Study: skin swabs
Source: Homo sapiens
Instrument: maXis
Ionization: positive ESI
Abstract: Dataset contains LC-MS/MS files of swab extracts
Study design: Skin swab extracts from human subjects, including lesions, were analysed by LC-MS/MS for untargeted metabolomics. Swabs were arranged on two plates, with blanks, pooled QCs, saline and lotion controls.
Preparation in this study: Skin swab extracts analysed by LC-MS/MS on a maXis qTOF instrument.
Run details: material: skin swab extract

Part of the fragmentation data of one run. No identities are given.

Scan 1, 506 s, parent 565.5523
<pre>
[87.043, 4]
[192.148, 4]
[254.243, 4]
[275.829, 4]
[281.295, 20]
[282.280, 100]
[283.283, 15]
[284.270, 4]
[284.297, 9]
[299.298, 24]
[309.328, 6]
[310.312, 87]
[311.316, 20]
[313.306, 6]
[327.335, 32]
[347.144, 8]
[384.301, 4]
[438.332, 4]
[452.804, 5]
[459.130, 4]
[528.810, 4]
[563.861, 3]
</pre>

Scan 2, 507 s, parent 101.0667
<pre>
[101.069, 100]
</pre>

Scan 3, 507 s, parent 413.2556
<pre>
[248.859, 50]
[285.035, 46]
[287.939, 43]
[299.122, 100]
[301.143, 19]
[302.142, 53]
[336.885, 51]
[353.332, 59]
[355.153, 44]
[369.246, 57]
[407.142, 66]
[411.393, 50]
</pre>

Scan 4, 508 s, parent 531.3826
<pre>
[99.083, 17]
[100.085, 19]
[115.081, 21]
[115.111, 100]
[117.092, 88]
[117.152, 18]
[157.125, 16]
[173.154, 66]
[175.133, 94]
[231.159, 16]
[233.174, 39]
[234.176, 16]
[274.204, 16]
[292.211, 14]
[333.202, 19]
[349.257, 18]
[407.299, 17]
[417.250, 19]
[435.983, 17]
[483.348, 19]
[508.815, 15]
[529.369, 14]
</pre>

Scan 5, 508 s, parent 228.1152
<pre>
[166.160, 53]
[184.986, 100]
</pre>

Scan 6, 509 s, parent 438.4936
<pre>
[101.069, 100]
[208.067, 63]
[219.136, 51]
[289.223, 80]
[298.349, 87]
[392.823, 61]
[412.091, 79]
</pre>

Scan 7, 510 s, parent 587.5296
<pre>
[170.084, 85]
[206.093, 92]
[262.961, 92]
[299.260, 100]
[309.225, 94]
[320.260, 43]
[351.300, 99]
[379.784, 83]
[390.001, 98]
[403.240, 67]
[431.153, 85]
[445.254, 30]
[474.794, 74]
[483.358, 67]
[510.868, 60]
[528.079, 55]
[553.006, 70]
[553.887, 79]
[560.075, 74]
[574.365, 92]
[584.589, 77]
[585.426, 57]
</pre>

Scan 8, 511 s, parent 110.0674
<pre>
[109.064, 25]
[109.077, 12]
[110.072, 100]
[110.195, 4]
</pre>

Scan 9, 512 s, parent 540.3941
<pre>
[81.032, 22]
[101.094, 9]
[115.111, 87]
[117.091, 42]
[173.153, 100]
[175.132, 18]
[185.135, 15]
[214.154, 29]
[231.194, 26]
[233.176, 18]
[234.177, 6]
[243.176, 20]
[289.240, 11]
[311.221, 9]
[347.285, 18]
[369.264, 6]
[371.238, 8]
[387.269, 9]
[427.293, 6]
[429.283, 11]
[445.317, 6]
[487.323, 17]
</pre>

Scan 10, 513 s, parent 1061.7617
<pre>
[101.098, 6]
[115.111, 38]
[117.090, 14]
[159.141, 6]
[173.153, 100]
[174.162, 7]
[175.132, 6]
[228.114, 5]
[231.194, 38]
[232.196, 8]
[233.177, 11]
[249.212, 14]
[289.237, 21]
[291.214, 8]
[293.276, 6]
[307.246, 7]
[309.223, 6]
[347.281, 17]
[405.338, 8]
[465.348, 7]
[521.403, 7]
[736.761, 5]
</pre>

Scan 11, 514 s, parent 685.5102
<pre>
[117.092, 14]
[133.081, 15]
[135.120, 14]
[151.081, 13]
[157.107, 19]
[193.121, 13]
[221.135, 18]
[228.119, 11]
[233.164, 12]
[261.219, 100]
[291.157, 17]
[309.205, 15]
[319.265, 79]
[320.266, 29]
[373.231, 12]
[403.232, 11]
[507.330, 12]
[553.886, 25]
[646.256, 17]
[668.422, 14]
[669.029, 11]
[685.512, 27]
</pre>

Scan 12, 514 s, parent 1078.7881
<pre>
[101.071, 63]
[115.114, 100]
[117.089, 58]
[159.142, 54]
[173.151, 47]
[177.052, 62]
[231.190, 66]
[274.835, 62]
[284.819, 50]
[439.268, 63]
[523.366, 84]
[552.882, 82]
[553.376, 66]
[601.510, 44]
[659.474, 69]
[852.974, 47]
[855.529, 82]
[863.818, 54]
[875.023, 62]
[909.638, 88]
[918.619, 49]
[1077.224, 59]
</pre>

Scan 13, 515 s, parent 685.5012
<pre>
[101.060, 25]
[115.079, 24]
[163.147, 15]
[179.097, 15]
[227.198, 28]
[233.059, 17]
[241.193, 16]
[252.178, 19]
[261.219, 100]
[262.224, 37]
[289.157, 18]
[294.159, 21]
[309.203, 14]
[319.266, 35]
[341.212, 18]
[407.343, 14]
[465.294, 21]
[516.421, 14]
[543.085, 17]
[592.390, 16]
[604.924, 17]
[643.015, 16]
</pre>

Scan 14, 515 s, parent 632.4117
<pre>
[215.162, 76]
[216.172, 40]
[249.142, 54]
[255.169, 75]
[283.265, 72]
[324.075, 34]
[335.271, 49]
[336.789, 40]
[357.067, 80]
[372.251, 52]
[389.006, 46]
[445.273, 100]
[464.178, 51]
[467.319, 47]
[486.845, 49]
[493.304, 43]
[517.346, 37]
[521.347, 73]
[582.436, 37]
[585.875, 36]
[629.407, 87]
[630.456, 49]
</pre>

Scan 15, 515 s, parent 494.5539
<pre>
[98.980, 85]
[190.901, 42]
[206.895, 58]
[227.164, 36]
[228.124, 51]
[229.807, 45]
[238.188, 23]
[283.265, 29]
[302.823, 67]
[304.681, 36]
[336.805, 24]
[337.029, 40]
[343.845, 33]
[381.787, 47]
[425.784, 60]
[449.819, 31]
[471.805, 100]
[475.393, 60]
[476.397, 27]
[489.805, 53]
[490.803, 27]
[491.374, 60]
</pre>

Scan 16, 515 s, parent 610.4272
<pre>
[99.080, 100]
[101.059, 44]
[117.091, 96]
[118.094, 49]
[157.099, 33]
[157.125, 80]
[173.115, 36]
[175.136, 66]
[215.165, 34]
[228.126, 32]
[233.163, 31]
[240.120, 29]
[291.211, 71]
[300.815, 34]
[340.935, 26]
[349.260, 43]
[483.373, 29]
[526.464, 31]
[542.260, 26]
[566.031, 27]
[607.710, 30]
[608.697, 39]
</pre>

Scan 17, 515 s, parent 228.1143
<pre>
[108.051, 77]
[109.099, 78]
[143.104, 100]
[159.900, 70]
[189.138, 55]
</pre>

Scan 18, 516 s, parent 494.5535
<pre>
[98.983, 45]
[133.110, 38]
[147.051, 47]
[225.124, 63]
[228.120, 42]
[257.094, 42]
[257.251, 100]
[267.268, 38]
[271.269, 59]
[279.165, 28]
[298.348, 24]
[363.195, 46]
[365.265, 27]
[384.956, 34]
[454.960, 36]
[456.994, 31]
[466.793, 48]
[475.390, 55]
[489.810, 73]
[490.959, 31]
[492.395, 24]
[492.456, 19]
</pre>

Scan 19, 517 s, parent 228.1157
<pre>
[151.148, 13]
[171.066, 10]
[200.972, 18]
[228.119, 100]
</pre>

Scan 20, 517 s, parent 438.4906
<pre>
[162.895, 56]
[164.143, 100]
[179.104, 67]
[210.890, 16]
[228.279, 87]
[270.062, 52]
[270.315, 69]
[301.077, 50]
[315.121, 66]
[383.266, 24]
[399.300, 41]
[422.361, 80]
[435.800, 22]
</pre>

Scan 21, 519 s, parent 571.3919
<pre>
[115.112, 60]
[117.090, 20]
[173.153, 100]
[175.130, 11]
[175.150, 10]
[214.153, 40]
[228.119, 12]
[231.192, 23]
[233.177, 25]
[289.236, 15]
[311.225, 18]
[347.278, 39]
[348.296, 13]
[371.241, 17]
[429.275, 15]
[445.314, 21]
[485.340, 9]
[487.329, 11]
[488.327, 10]
[503.349, 15]
[503.375, 11]
[545.358, 10]
</pre>

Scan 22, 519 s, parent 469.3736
<pre>
[113.069, 35]
[117.088, 64]
[183.079, 12]
[207.107, 66]
[247.885, 38]
[265.090, 73]
[318.959, 100]
[325.220, 18]
[342.802, 36]
[373.312, 40]
[376.185, 27]
[383.767, 53]
[427.293, 58]
</pre>

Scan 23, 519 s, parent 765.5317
<pre>
[101.100, 50]
[115.119, 41]
[117.090, 100]
[159.140, 37]
[173.154, 45]
[175.133, 28]
[192.146, 25]
[208.139, 26]
[219.139, 19]
[231.195, 58]
[233.179, 51]
[271.156, 35]
[291.226, 22]
[320.235, 31]
[407.303, 47]
[408.297, 33]
[445.282, 43]
[487.349, 20]
[504.678, 23]
[679.453, 20]
[683.961, 22]
[762.575, 61]
</pre>

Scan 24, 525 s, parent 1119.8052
<pre>
[101.097, 39]
[115.109, 18]
[116.114, 17]
[159.135, 12]
[160.140, 12]
[173.153, 100]
[174.153, 17]
[231.190, 70]
[233.167, 12]
[249.208, 11]
[268.034, 14]
[289.202, 15]
[289.236, 29]
[290.241, 36]
[321.242, 10]
[347.280, 32]
[524.387, 15]
[619.416, 16]
[751.631, 16]
[910.246, 12]
[917.603, 16]
[1119.822, 42]
</pre>

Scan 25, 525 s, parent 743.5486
<pre>
[87.047, 39]
[115.070, 33]
[175.108, 25]
[191.120, 32]
[238.094, 33]
[253.069, 30]
[261.220, 88]
[263.223, 26]
[310.198, 30]
[319.262, 100]
[326.989, 43]
[329.882, 29]
[356.095, 26]
[367.268, 32]
[377.310, 51]
[434.308, 35]
[442.324, 30]
[465.336, 38]
[493.382, 35]
[551.402, 27]
[574.949, 34]
[583.423, 27]
</pre>

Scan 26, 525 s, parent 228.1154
<pre>
[128.964, 13]
[137.965, 9]
[139.969, 8]
[177.952, 7]
[180.171, 6]
[186.980, 2]
[190.002, 8]
[200.964, 8]
[226.217, 13]
[228.119, 100]
</pre>

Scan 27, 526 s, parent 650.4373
<pre>
[81.032, 38]
[117.089, 91]
[147.099, 26]
[157.120, 100]
[175.137, 43]
[215.165, 23]
[229.133, 32]
[262.994, 30]
[263.212, 26]
[270.961, 28]
[297.274, 23]
[309.347, 40]
[313.192, 23]
[322.731, 32]
[354.229, 27]
[371.245, 23]
[377.247, 28]
[380.206, 25]
[380.264, 45]
[429.277, 37]
[487.325, 65]
[648.743, 31]
</pre>

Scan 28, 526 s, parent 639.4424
<pre>
[87.040, 24]
[99.079, 73]
[101.066, 17]
[101.094, 18]
[117.090, 100]
[129.128, 22]
[157.119, 54]
[158.131, 17]
[175.136, 52]
[215.164, 20]
[233.174, 61]
[238.257, 19]
[283.269, 21]
[300.057, 18]
[309.281, 33]
[310.272, 17]
[311.297, 21]
[329.230, 17]
[349.262, 28]
[445.333, 19]
[636.604, 42]
[637.591, 30]
</pre>

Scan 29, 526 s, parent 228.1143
<pre>
[137.977, 67]
[158.965, 79]
[200.976, 39]
[209.191, 63]
[226.225, 100]
</pre>

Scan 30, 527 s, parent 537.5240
<pre>
[87.052, 7]
[98.988, 6]
[133.090, 6]
[175.148, 6]
[190.899, 6]
[191.902, 5]
[200.866, 9]
[228.120, 20]
[281.295, 42]
[282.279, 100]
[283.279, 31]
[285.286, 5]
[297.199, 5]
[299.303, 13]
[300.303, 6]
[324.728, 6]
[363.787, 10]
[365.160, 5]
[453.780, 10]
[471.793, 8]
[484.419, 6]
[489.792, 8]
</pre>

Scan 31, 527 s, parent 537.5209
<pre>
[103.082, 4]
[191.143, 4]
[201.070, 4]
[228.116, 5]
[229.133, 4]
[271.210, 4]
[281.294, 18]
[282.278, 100]
[283.284, 22]
[299.306, 11]
[300.302, 11]
[310.328, 4]
[318.791, 10]
[354.818, 5]
[363.785, 5]
[371.168, 4]
[453.790, 9]
[455.784, 4]
[471.803, 7]
[489.809, 11]
[512.818, 8]
[535.395, 7]
</pre>

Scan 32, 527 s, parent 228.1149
<pre>
[99.082, 100]
[169.081, 71]
[188.094, 58]
[203.989, 28]
[210.189, 94]
[222.141, 48]
</pre>

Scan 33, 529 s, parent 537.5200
<pre>
[281.294, 22]
[282.279, 100]
[283.282, 21]
[299.304, 22]
[300.305, 6]
[318.790, 3]
[408.789, 3]
[453.796, 2]
[471.803, 2]
[489.808, 5]
</pre>

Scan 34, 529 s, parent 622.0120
<pre>
[87.045, 57]
[101.058, 41]
[117.089, 100]
[157.122, 62]
[162.911, 48]
[173.121, 48]
[173.151, 54]
[175.126, 41]
[225.933, 38]
[228.122, 44]
[230.174, 43]
[270.912, 52]
[302.170, 74]
[331.967, 44]
[351.961, 52]
[383.940, 41]
[465.340, 49]
[540.015, 51]
[559.511, 89]
[560.526, 54]
[591.208, 53]
[604.586, 42]
</pre>

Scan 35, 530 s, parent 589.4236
<pre>
[101.093, 16]
[115.074, 11]
[115.113, 78]
[116.991, 7]
[117.090, 100]
[160.137, 9]
[173.153, 64]
[174.153, 11]
[175.135, 62]
[176.133, 11]
[193.142, 9]
[233.176, 68]
[234.179, 15]
[290.206, 8]
[291.219, 22]
[349.262, 13]
[408.300, 9]
[425.308, 8]
[465.343, 9]
[587.483, 8]
[587.549, 22]
[589.423, 13]
</pre>

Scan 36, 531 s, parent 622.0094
<pre>
[116.117, 100]
[117.090, 52]
[159.135, 55]
[173.157, 99]
[175.129, 41]
[228.905, 43]
[234.000, 44]
[243.180, 43]
[245.943, 67]
[248.059, 37]
[274.931, 50]
[288.931, 42]
[289.938, 37]
[331.965, 54]
[407.310, 39]
[540.003, 50]
[559.498, 40]
[560.492, 39]
[561.541, 36]
[619.054, 45]
[619.427, 84]
[620.466, 43]
</pre>

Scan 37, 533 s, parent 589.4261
<pre>
[99.079, 5]
[101.096, 9]
[115.073, 6]
[115.112, 70]
[116.116, 7]
[117.091, 100]
[118.095, 4]
[157.124, 3]
[173.153, 67]
[174.158, 9]
[175.132, 52]
[176.138, 7]
[231.200, 7]
[233.176, 45]
[234.178, 9]
[291.215, 11]
[349.256, 10]
[350.273, 4]
[407.303, 5]
[408.301, 4]
[465.335, 4]
[587.547, 4]
</pre>

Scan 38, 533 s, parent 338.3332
<pre>
[181.161, 84]
[192.179, 95]
[198.157, 71]
[204.027, 52]
[226.217, 100]
[258.864, 76]
[259.936, 84]
[282.018, 75]
[296.158, 42]
[296.330, 90]
[309.183, 95]
[322.331, 84]
</pre>

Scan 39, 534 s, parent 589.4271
<pre>
[99.079, 6]
[101.096, 7]
[115.077, 7]
[115.112, 65]
[117.091, 100]
[118.095, 5]
[159.135, 4]
[173.117, 4]
[173.153, 72]
[174.156, 5]
[175.133, 67]
[176.137, 5]
[177.137, 3]
[231.197, 11]
[233.172, 34]
[234.176, 6]
[291.220, 19]
[292.219, 4]
[349.257, 11]
[425.319, 4]
[465.351, 3]
[587.548, 5]
</pre>

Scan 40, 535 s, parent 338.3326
<pre>
[97.097, 100]
[114.091, 48]
[116.071, 63]
[125.091, 25]
[147.005, 48]
[175.133, 39]
[177.168, 62]
[195.169, 54]
[226.217, 57]
[255.874, 48]
[278.955, 39]
[298.035, 49]
[308.892, 46]
[336.177, 52]
[336.222, 37]
</pre>

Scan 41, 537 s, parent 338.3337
<pre>
[98.983, 24]
[100.076, 20]
[107.085, 22]
[128.110, 20]
[139.113, 10]
[220.218, 15]
[254.874, 12]
[281.289, 15]
[295.070, 12]
[297.208, 8]
[300.131, 11]
[321.309, 14]
[338.336, 100]
</pre>

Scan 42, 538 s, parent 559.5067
<pre>
[117.090, 30]
[140.149, 42]
[180.063, 31]
[190.902, 37]
[206.863, 33]
[219.174, 32]
[226.105, 23]
[228.121, 100]
[229.123, 36]
[275.839, 21]
[283.242, 41]
[283.270, 79]
[284.270, 48]
[292.151, 37]
[310.088, 17]
[345.018, 24]
[489.311, 24]
[541.339, 47]
[545.860, 42]
[556.349, 23]
[557.488, 20]
[557.597, 21]
</pre>

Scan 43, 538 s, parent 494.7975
<pre>
[98.983, 47]
[123.118, 59]
[155.046, 44]
[169.192, 52]
[218.867, 33]
[229.803, 49]
[273.795, 63]
[274.800, 100]
[275.797, 55]
[281.797, 40]
[288.085, 54]
[307.816, 62]
[316.796, 55]
[318.790, 70]
[331.917, 43]
[336.844, 43]
[367.804, 36]
[408.723, 36]
[408.803, 57]
[409.791, 44]
[472.798, 34]
[477.395, 34]
</pre>

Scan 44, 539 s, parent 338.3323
<pre>
[100.075, 48]
[111.120, 76]
[114.090, 100]
[123.129, 63]
[136.129, 56]
[141.027, 53]
[178.169, 53]
[218.876, 58]
[254.255, 40]
[296.326, 54]
[321.305, 56]
</pre>

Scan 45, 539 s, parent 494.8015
<pre>
[198.134, 68]
[201.812, 47]
[228.116, 70]
[228.201, 42]
[240.026, 66]
[318.793, 100]
[320.015, 40]
[320.797, 46]
[336.800, 67]
[341.934, 40]
[406.792, 48]
[408.797, 43]
[409.801, 40]
[413.283, 51]
[421.227, 59]
[426.807, 44]
[453.790, 87]
[456.442, 50]
[471.797, 52]
[476.449, 45]
[489.805, 77]
[493.209, 54]
</pre>

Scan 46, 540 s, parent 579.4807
<pre>
[175.118, 75]
[189.070, 39]
[190.893, 46]
[249.185, 78]
[282.300, 88]
[287.912, 67]
[291.210, 32]
[299.316, 59]
[303.286, 82]
[311.093, 64]
[315.227, 61]
[324.292, 59]
[341.318, 65]
[345.157, 100]
[353.191, 44]
[392.279, 61]
[522.602, 86]
[536.499, 32]
[537.541, 55]
[576.648, 32]
[577.524, 50]
</pre>

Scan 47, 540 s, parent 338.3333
<pre>
[111.081, 10]
[153.119, 12]
[167.144, 89]
[199.050, 39]
[218.876, 21]
[224.051, 54]
[247.241, 70]
[322.325, 100]
</pre>

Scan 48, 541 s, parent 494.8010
<pre>
[98.987, 83]
[226.796, 56]
[268.184, 51]
[272.807, 66]
[276.780, 48]
[316.805, 54]
[367.200, 54]
[381.809, 50]
[382.814, 51]
[409.784, 61]
[410.797, 48]
[424.798, 56]
[436.290, 65]
[436.356, 59]
[453.784, 48]
[454.788, 56]
[455.316, 44]
[471.793, 63]
[475.384, 46]
[487.850, 57]
[489.807, 100]
[490.815, 71]
</pre>

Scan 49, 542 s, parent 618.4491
<pre>
[101.093, 11]
[115.074, 9]
[115.110, 45]
[116.114, 9]
[117.091, 100]
[120.108, 6]
[156.138, 8]
[173.154, 71]
[174.151, 12]
[175.132, 50]
[175.156, 7]
[203.165, 6]
[231.157, 6]
[231.194, 12]
[232.199, 7]
[233.143, 6]
[233.173, 45]
[291.215, 24]
[349.263, 14]
[407.306, 7]
[448.146, 6]
[465.345, 7]
</pre>

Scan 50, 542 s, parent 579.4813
<pre>
[174.016, 24]
[223.060, 16]
[225.045, 15]
[228.119, 100]
[281.262, 26]
[282.280, 23]
[299.252, 20]
[299.312, 16]
[310.908, 33]
[313.119, 21]
[337.122, 22]
[386.704, 25]
[404.187, 21]
[412.957, 21]
[452.718, 18]
[522.587, 8]
[534.840, 25]
[535.518, 10]
[537.521, 26]
[564.492, 24]
[576.544, 18]
[577.388, 28]
</pre>

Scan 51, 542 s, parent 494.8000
<pre>
[98.985, 100]
[117.958, 27]
[123.050, 29]
[153.065, 36]
[175.954, 24]
[228.114, 51]
[245.803, 47]
[247.854, 25]
[254.253, 45]
[274.802, 37]
[278.797, 42]
[289.010, 29]
[318.788, 34]
[336.811, 32]
[337.793, 28]
[350.289, 36]
[352.854, 44]
[376.763, 43]
[408.782, 39]
[471.782, 37]
[472.789, 25]
[489.806, 33]
</pre>

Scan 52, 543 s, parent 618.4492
<pre>
[99.083, 11]
[101.095, 22]
[115.075, 7]
[115.112, 66]
[116.114, 10]
[117.091, 100]
[118.096, 12]
[159.134, 10]
[173.118, 8]
[173.153, 93]
[174.164, 11]
[175.133, 82]
[176.135, 6]
[231.193, 6]
[233.174, 36]
[234.182, 10]
[291.220, 16]
[349.261, 19]
[407.302, 8]
[426.311, 6]
[523.371, 7]
[618.440, 9]
</pre>

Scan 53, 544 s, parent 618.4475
<pre>
[97.064, 3]
[99.079, 4]
[101.097, 19]
[115.077, 13]
[115.112, 82]
[115.134, 4]
[116.114, 7]
[117.091, 100]
[173.121, 4]
[173.153, 66]
[174.157, 19]
[175.132, 71]
[231.199, 4]
[233.175, 36]
[234.178, 9]
[291.216, 10]
[309.235, 4]
[349.260, 11]
[350.259, 4]
[407.302, 6]
[465.334, 3]
[541.389, 4]
</pre>

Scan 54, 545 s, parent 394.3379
<pre>
[139.044, 21]
[162.993, 19]
[185.978, 14]
[223.065, 23]
[226.091, 21]
[227.104, 5]
[228.119, 100]
[228.888, 8]
[282.115, 18]
[322.240, 23]
</pre>

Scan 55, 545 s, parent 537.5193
<pre>
[174.855, 11]
[175.015, 18]
[203.092, 11]
[207.033, 10]
[274.801, 12]
[274.827, 10]
[281.297, 31]
[282.278, 100]
[283.288, 17]
[299.308, 43]
[309.112, 12]
[318.794, 26]
[363.807, 18]
[369.005, 10]
[377.974, 10]
[408.758, 10]
[408.788, 29]
[409.791, 10]
[453.778, 21]
[471.790, 15]
[489.811, 45]
[494.803, 9]
</pre>

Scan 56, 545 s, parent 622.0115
<pre>
[101.095, 26]
[115.075, 15]
[115.112, 69]
[116.114, 9]
[117.091, 100]
[117.115, 9]
[118.092, 10]
[157.120, 8]
[159.139, 6]
[173.152, 51]
[174.155, 12]
[175.133, 56]
[228.122, 16]
[231.158, 11]
[231.195, 10]
[233.176, 50]
[234.178, 17]
[291.218, 28]
[349.257, 13]
[407.293, 6]
[465.365, 8]
[466.347, 6]
</pre>

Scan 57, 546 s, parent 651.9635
<pre>
[115.113, 45]
[117.091, 100]
[173.154, 54]
[175.136, 61]
[191.959, 38]
[205.144, 38]
[215.158, 32]
[291.251, 61]
[302.205, 38]
[313.287, 46]
[317.062, 37]
[327.211, 43]
[407.288, 34]
[475.255, 28]
[507.306, 40]
[636.466, 28]
[648.423, 45]
[648.480, 36]
[649.443, 33]
[649.534, 34]
[649.995, 40]
[651.967, 67]
</pre>

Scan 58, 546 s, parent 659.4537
<pre>
[101.098, 61]
[133.090, 43]
[173.154, 65]
[174.160, 35]
[214.149, 54]
[228.116, 53]
[231.192, 100]
[233.171, 33]
[250.081, 37]
[272.187, 62]
[273.167, 39]
[291.219, 52]
[308.292, 45]
[322.982, 46]
[340.996, 50]
[438.277, 47]
[448.320, 48]
[571.906, 47]
[598.439, 38]
[623.071, 41]
[629.469, 57]
[657.511, 51]
</pre>

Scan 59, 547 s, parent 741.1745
<pre>
[147.072, 21]
[221.087, 27]
[239.096, 67]
[248.986, 21]
[266.999, 21]
[281.051, 96]
[283.050, 24]
[285.010, 17]
[299.061, 100]
[300.065, 26]
[301.054, 17]
[326.967, 18]
[341.014, 36]
[355.070, 33]
[359.025, 48]
[415.033, 17]
[416.033, 17]
[429.091, 63]
[431.091, 32]
[503.106, 78]
[504.113, 57]
[505.101, 34]
</pre>

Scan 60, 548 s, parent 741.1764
<pre>
[221.084, 29]
[225.063, 21]
[239.096, 20]
[281.049, 100]
[285.012, 19]
[299.060, 75]
[299.092, 25]
[300.060, 60]
[341.021, 24]
[344.997, 18]
[355.073, 36]
[359.032, 23]
[360.030, 27]
[372.112, 19]
[401.979, 22]
[415.037, 28]
[416.053, 26]
[429.092, 74]
[503.103, 80]
[504.227, 26]
[663.027, 20]
[722.689, 19]
</pre>

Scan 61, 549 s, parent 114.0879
<pre>
[113.077, 23]
[114.089, 100]
</pre>

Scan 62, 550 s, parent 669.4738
<pre>
[157.128, 78]
[190.904, 56]
[220.855, 65]
[228.122, 100]
[229.124, 73]
[251.987, 44]
[282.057, 47]
[295.187, 46]
[318.959, 46]
[329.188, 73]
[355.067, 47]
[399.260, 47]
[415.270, 58]
[429.085, 57]
[467.915, 45]
[469.313, 55]
[499.945, 44]
[622.841, 58]
[641.941, 82]
[651.549, 60]
[661.464, 56]
[667.806, 72]
</pre>

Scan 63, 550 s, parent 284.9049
<pre>
[116.969, 50]
[126.968, 36]
[127.089, 41]
[175.121, 34]
[186.110, 37]
[220.875, 31]
[221.871, 38]
[228.124, 61]
[233.899, 100]
[235.878, 53]
[238.876, 8]
[238.905, 5]
[241.113, 33]
[243.879, 15]
[245.879, 43]
[261.890, 79]
[262.891, 58]
[279.902, 19]
[283.085, 18]
[283.215, 36]
[283.286, 38]
</pre>
